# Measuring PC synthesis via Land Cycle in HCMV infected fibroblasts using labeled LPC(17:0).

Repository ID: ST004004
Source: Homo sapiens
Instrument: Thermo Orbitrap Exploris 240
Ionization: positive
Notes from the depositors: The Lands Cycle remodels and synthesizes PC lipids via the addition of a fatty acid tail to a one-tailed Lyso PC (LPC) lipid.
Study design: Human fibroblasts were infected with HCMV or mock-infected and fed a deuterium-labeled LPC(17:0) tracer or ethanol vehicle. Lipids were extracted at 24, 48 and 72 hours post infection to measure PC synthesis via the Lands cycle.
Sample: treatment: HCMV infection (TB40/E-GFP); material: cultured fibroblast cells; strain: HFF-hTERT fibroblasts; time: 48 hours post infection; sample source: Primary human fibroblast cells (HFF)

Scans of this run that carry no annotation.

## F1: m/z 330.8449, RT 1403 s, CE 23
[202.0659,100], [134.8243,51], [196.0269,50], [54.0380,47]

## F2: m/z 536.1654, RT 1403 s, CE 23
[299.0622,100], [415.0378,45], [503.1067,41], [281.0525,25], [460.9345,20], [253.9006,19], [139.9507,18]

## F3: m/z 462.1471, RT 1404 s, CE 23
[365.8956,100], [276.8560,96], [366.6889,95], [178.8641,94], [183.9885,89]

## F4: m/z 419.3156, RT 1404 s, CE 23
[405.9074,100], [53.0613,77], [393.0831,75], [97.9915,74]

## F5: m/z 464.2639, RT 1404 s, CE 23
[210.1777,100], [135.6111,94], [196.8769,92], [64.6003,91], [80.2617,91], [96.3363,90], [144.2643,87], [55.7168,85], [155.2694,85], [108.4432,84], [59.6547,84], [72.6131,83], [143.3407,81], [85.7974,80]

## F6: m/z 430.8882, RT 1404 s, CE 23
[361.0284,100], [401.7313,33], [98.0908,32], [61.0434,31], [84.9572,27]

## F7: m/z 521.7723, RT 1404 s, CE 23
[202.0656,100], [209.1443,61], [125.1240,59], [516.9861,57], [294.0747,52], [84.8688,51], [224.8763,51], [287.6895,49], [67.9248,46], [92.9313,45]

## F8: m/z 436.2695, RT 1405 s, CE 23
[87.9305,100], [64.9892,94], [170.1547,93], [321.0487,93], [71.8852,88], [82.8684,86], [345.7379,83], [325.0656,83], [212.0164,75]

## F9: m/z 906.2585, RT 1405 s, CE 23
[355.0701,100], [202.0889,90], [429.0883,70], [156.8501,62], [107.9670,61], [361.4385,60], [221.9010,59], [96.9398,55], [549.7637,55], [502.3089,54], [452.6634,51]

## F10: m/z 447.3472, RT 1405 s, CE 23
[429.1468,100], [427.8357,82], [103.0030,77], [382.4317,76], [88.8628,72], [82.9064,68]

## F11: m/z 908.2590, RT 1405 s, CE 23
[429.0877,100], [431.0855,88], [870.9219,81], [721.3560,77], [484.7122,71], [157.9506,71]

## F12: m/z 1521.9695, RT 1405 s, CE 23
[1521.9683,100], [1202.8174,19], [699.9595,17], [616.1937,16], [151.1184,15]

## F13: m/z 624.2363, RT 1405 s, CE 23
[295.1031,100], [239.0952,52], [604.5461,51], [283.7364,50], [144.1157,45]

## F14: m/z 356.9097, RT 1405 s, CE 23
[142.9707,100], [96.5705,86], [164.4212,86], [316.6375,83], [62.8587,81], [59.7132,79], [56.4527,77], [102.3914,77], [73.0466,77], [224.6710,75], [61.1434,74], [69.1334,71]

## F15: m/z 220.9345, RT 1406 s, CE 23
[90.9766,100], [165.0546,19], [184.0140,15], [98.0048,15]

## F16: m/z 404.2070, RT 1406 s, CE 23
[353.9456,100], [250.8913,87], [273.2173,87], [401.2704,85]

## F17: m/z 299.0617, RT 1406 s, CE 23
[299.0613,100], [71.0670,87], [295.3419,83], [232.9801,78], [128.8382,75]

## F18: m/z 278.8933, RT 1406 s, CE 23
[245.0360,100], [133.1266,99], [201.8978,94], [58.9246,92], [112.0371,90], [72.0283,88], [123.8777,87], [104.8776,79]

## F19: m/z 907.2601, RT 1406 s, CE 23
[367.3892,100], [530.2270,97], [116.9718,94], [253.2850,84], [192.9301,75]

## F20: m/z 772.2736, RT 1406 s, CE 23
[80.9480,100], [127.0040,97], [686.8964,84], [609.0650,83], [451.2798,79], [261.9879,76], [251.0995,72], [267.3167,72]

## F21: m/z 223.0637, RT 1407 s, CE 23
[223.0633,100], [65.9639,10], [155.1988,9], [65.0953,8]

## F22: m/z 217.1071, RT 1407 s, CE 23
[217.1068,100], [155.0704,33], [89.1169,16], [133.1729,16], [84.1038,14], [68.0846,13], [69.1006,13]

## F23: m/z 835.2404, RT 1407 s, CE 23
[202.0887,100], [107.9670,62], [129.1271,60], [337.6835,55], [234.9460,55], [824.4999,53], [483.9646,49], [127.8971,49], [168.9229,47]

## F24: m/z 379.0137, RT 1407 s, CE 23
[62.9240,100], [60.0069,98], [267.0912,97], [74.9301,85]

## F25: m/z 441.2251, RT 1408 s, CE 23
[441.2247,100], [69.0165,4], [185.9837,4], [144.1104,4], [215.8689,4], [254.0511,4], [354.7243,4], [143.8266,4], [407.0704,4]

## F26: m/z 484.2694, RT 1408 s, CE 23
[452.3631,100], [163.1004,98], [130.9951,92], [93.9458,90]

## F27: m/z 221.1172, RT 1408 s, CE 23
[221.1173,100], [90.9766,31], [65.0190,8], [56.0201,7]

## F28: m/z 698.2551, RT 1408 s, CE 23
[369.1223,100], [202.0889,58], [239.0944,56], [295.1028,54], [221.0847,48], [77.9294,43], [90.9766,40], [526.4266,37], [135.8367,36], [233.7616,36], [530.6971,33], [380.1685,32], [119.1369,32], [432.0768,31], [125.1395,31], [432.1140,30]

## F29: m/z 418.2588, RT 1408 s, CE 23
[350.8914,100], [80.3399,83], [130.3961,82], [55.0856,79], [124.6187,79], [182.2893,78], [103.3645,77], [136.7860,71], [203.8911,71], [60.7725,70]

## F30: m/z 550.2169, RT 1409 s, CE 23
[202.0889,100], [69.2613,63], [101.7968,59], [61.7847,58], [60.5485,56], [164.0957,55], [67.2549,55], [105.2048,55], [198.5428,53], [83.5119,53], [189.8531,52], [58.5909,52]

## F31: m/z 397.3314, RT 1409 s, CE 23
[397.3309,100], [234.2145,39], [64.9744,35], [84.1205,33], [205.8628,31], [241.9335,31], [104.0204,28], [234.1998,27]

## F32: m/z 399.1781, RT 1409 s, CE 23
[399.1776,100], [356.6808,2], [50.8671,2], [54.4631,2], [354.4871,2], [83.1552,2], [73.2929,2], [67.9678,2], [84.5411,2], [145.4788,2], [73.3837,2]

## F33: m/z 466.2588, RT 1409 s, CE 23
[107.8973,100], [292.0861,98], [68.9677,92], [137.0398,92], [56.9476,90], [271.8098,87]

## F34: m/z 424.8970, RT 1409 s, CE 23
[364.3260,100], [98.9838,90], [277.1657,87], [105.0107,76]

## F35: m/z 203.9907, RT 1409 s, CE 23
[203.9906,100], [150.1310,13], [66.0662,12], [113.1180,12], [125.8984,11], [103.9102,10]

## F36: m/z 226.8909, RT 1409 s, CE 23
[121.9066,100], [53.0801,89]

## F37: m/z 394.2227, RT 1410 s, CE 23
[65.0062,100], [329.8828,99], [209.8280,95]

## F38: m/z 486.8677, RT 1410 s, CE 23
[171.0923,100], [353.5490,91], [70.1468,86], [90.0080,84], [105.7818,82], [94.2893,79], [126.5900,79], [56.9760,78], [71.2207,78], [96.4306,78]

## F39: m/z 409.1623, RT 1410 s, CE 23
[409.1610,100], [347.2100,30], [189.1371,29], [211.0159,28], [364.2118,26], [112.0272,25], [52.0095,24]

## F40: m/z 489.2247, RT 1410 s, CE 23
[489.2251,100], [54.9790,8], [335.9562,8], [79.0703,8], [348.1647,8], [337.8589,7], [53.9061,7]

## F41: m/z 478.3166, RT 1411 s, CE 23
[222.0980,100], [186.8895,98], [229.0844,93], [69.9199,84], [182.1901,83]

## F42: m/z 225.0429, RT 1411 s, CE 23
[225.0430,100], [201.0711,36], [55.9222,26]

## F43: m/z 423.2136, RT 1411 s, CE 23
[423.2141,100], [393.1696,9], [345.9851,8], [315.7969,7], [182.8803,7], [59.0075,7], [217.2066,7], [219.9401,6]

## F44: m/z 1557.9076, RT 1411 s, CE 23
[1377.1208,100], [979.0317,94], [349.0094,78], [230.0412,78], [177.0719,78], [270.9299,73], [619.1260,71], [519.0110,71], [210.5100,70], [264.2016,70], [378.9122,69]

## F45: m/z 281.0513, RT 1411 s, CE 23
[281.0526,100], [67.3577,94], [57.6803,89], [122.5186,89], [88.2626,82], [76.8146,81], [126.5515,73], [73.0924,71], [125.9834,71]

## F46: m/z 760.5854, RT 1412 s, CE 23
[299.0614,100], [431.0867,63], [505.1057,46], [281.0512,44], [301.0602,44], [417.0346,42], [184.0735,42], [355.0708,39], [429.0901,39], [361.0263,34], [300.0637,32], [430.0896,30], [415.0382,29], [357.0675,26], [239.0950,26], [359.0284,23], [283.0486,19], [360.0281,18], [416.0375,17], [149.0448,15], [299.0418,15], [503.1068,15]

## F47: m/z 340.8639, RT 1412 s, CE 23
[80.9479,100], [255.8256,79]

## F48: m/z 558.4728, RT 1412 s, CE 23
[329.9432,100], [424.4406,96], [385.8429,93], [255.0905,86], [97.8748,86], [242.1091,83]

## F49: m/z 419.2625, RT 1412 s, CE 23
[350.8919,100], [188.9044,86], [129.1076,83], [352.0912,83]

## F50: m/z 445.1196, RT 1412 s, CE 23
[359.0283,100], [103.9037,42], [147.0261,37], [126.8523,36], [50.9092,36], [163.1894,34], [87.9106,34]

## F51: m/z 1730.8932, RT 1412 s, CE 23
[412.5297,100], [894.6898,91], [358.0816,87], [585.3123,84], [497.9923,83], [919.5787,79], [167.4093,79], [455.8030,72]

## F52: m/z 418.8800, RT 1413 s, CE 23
[282.9047,100], [350.8930,65], [93.5862,55], [208.2097,51], [104.2878,50], [155.4125,48], [59.2903,45], [255.4987,44], [95.8183,44], [62.4137,42], [97.5064,42], [86.3560,42], [82.1525,41]

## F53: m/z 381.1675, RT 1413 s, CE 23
[381.1672,100], [201.0585,6], [338.7248,5], [251.0704,5]

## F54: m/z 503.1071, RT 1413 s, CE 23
[299.0616,100], [415.0365,72], [281.0518,31], [359.0302,28], [167.0549,28], [138.0833,26], [145.9370,25], [219.0170,25], [221.0844,24], [383.9303,23], [349.0102,22], [273.3043,22]

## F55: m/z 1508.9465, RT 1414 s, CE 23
[656.7958,100], [296.9687,100], [988.4265,97], [252.7705,97], [582.8047,96], [689.9989,95], [565.1966,95], [169.4571,88], [458.9668,87]

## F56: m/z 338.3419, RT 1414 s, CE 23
[338.3422,100], [61.9093,29], [73.9796,25], [174.0356,24], [189.1782,24], [103.1245,24], [165.0929,24], [59.9037,22]

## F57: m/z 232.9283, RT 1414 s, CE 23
[232.9284,100], [214.9181,52], [91.0373,37]

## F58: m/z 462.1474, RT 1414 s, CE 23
[91.1076,100], [231.8076,90], [284.0140,82], [135.1289,80], [236.9548,79], [157.1177,74]

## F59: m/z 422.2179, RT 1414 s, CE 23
[334.8700,100], [125.8568,97], [67.0325,87], [61.9080,85]

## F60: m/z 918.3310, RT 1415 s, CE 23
[468.2368,100], [235.2918,86], [163.0493,80]

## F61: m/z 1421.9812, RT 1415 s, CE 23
[1421.9783,100], [924.2825,22], [1181.7874,19], [849.0082,19], [884.4723,18], [958.2918,18], [1351.0134,18], [201.2038,18], [1193.4346,17], [458.7425,17]

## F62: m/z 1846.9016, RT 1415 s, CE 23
[202.0655,100], [344.8700,70], [287.5962,64], [539.8846,58], [328.9094,58], [213.5964,57]

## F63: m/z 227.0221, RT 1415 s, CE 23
[56.1134,100], [55.9122,90], [206.6771,88], [70.5568,84], [108.0530,83], [81.1747,82], [75.5609,81], [157.2264,77], [162.3987,76]
